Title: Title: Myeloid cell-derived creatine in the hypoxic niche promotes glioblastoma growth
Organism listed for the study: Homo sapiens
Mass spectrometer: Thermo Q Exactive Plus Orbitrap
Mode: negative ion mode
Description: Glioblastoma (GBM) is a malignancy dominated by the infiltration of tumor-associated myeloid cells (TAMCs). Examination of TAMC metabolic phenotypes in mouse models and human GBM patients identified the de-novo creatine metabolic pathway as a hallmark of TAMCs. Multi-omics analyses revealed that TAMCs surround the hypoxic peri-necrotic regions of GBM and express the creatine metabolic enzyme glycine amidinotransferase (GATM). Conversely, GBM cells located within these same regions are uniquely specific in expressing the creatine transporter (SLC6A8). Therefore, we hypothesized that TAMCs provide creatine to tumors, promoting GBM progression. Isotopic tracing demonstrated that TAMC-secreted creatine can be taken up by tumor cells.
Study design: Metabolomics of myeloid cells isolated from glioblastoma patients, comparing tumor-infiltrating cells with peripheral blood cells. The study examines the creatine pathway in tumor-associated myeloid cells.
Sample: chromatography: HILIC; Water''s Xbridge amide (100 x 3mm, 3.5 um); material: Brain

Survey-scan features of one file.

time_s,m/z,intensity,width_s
973,300.068,9.9e4,72
973,304.237,9.4e4,70
973,283.029,6.0e4,18
973,232.971,5.6e4,14
973,148.062,5.1e4,12
975,176.936,7.1e4,35
975,147.066,6.2e4,14
975,96.976,6.0e4,35
977,211.082,5.6e4,35
979,122.025,1.8e5,22
979,98.974,7.9e4,22
979,130.091,7.1e4,16
981,61.018,2.2e6,39
981,119.039,1.4e5,84
981,185.082,5.9e4,22
981,310.949,5.8e4,14
983,130.092,1.0e5,16
983,135.031,9.9e4,27
983,145.146,8.3e4,31
983,155.008,7.9e4,49
983,119.070,7.0e4,98
983,122.976,6.7e4,43
983,266.078,6.3e4,27
983,189.008,4.6e4,12
983,171.139,4.6e4,21
985,98.967,1.4e6,64
985,279.004,1.4e5,33
985,238.981,1.0e5,74
985,198.983,7.9e4,106
985,271.041,7.4e4,64
985,210.939,6.5e4,35
985,342.079,5.7e4,16
985,120.055,4.3e4,20
985,193.072,4.0e4,16
987,330.880,7.4e4,31
987,96.009,6.1e4,82
991,176.981,8.8e4,16
991,119.000,8.1e4,94
991,151.040,7.9e4,80
991,217.011,6.0e4,14
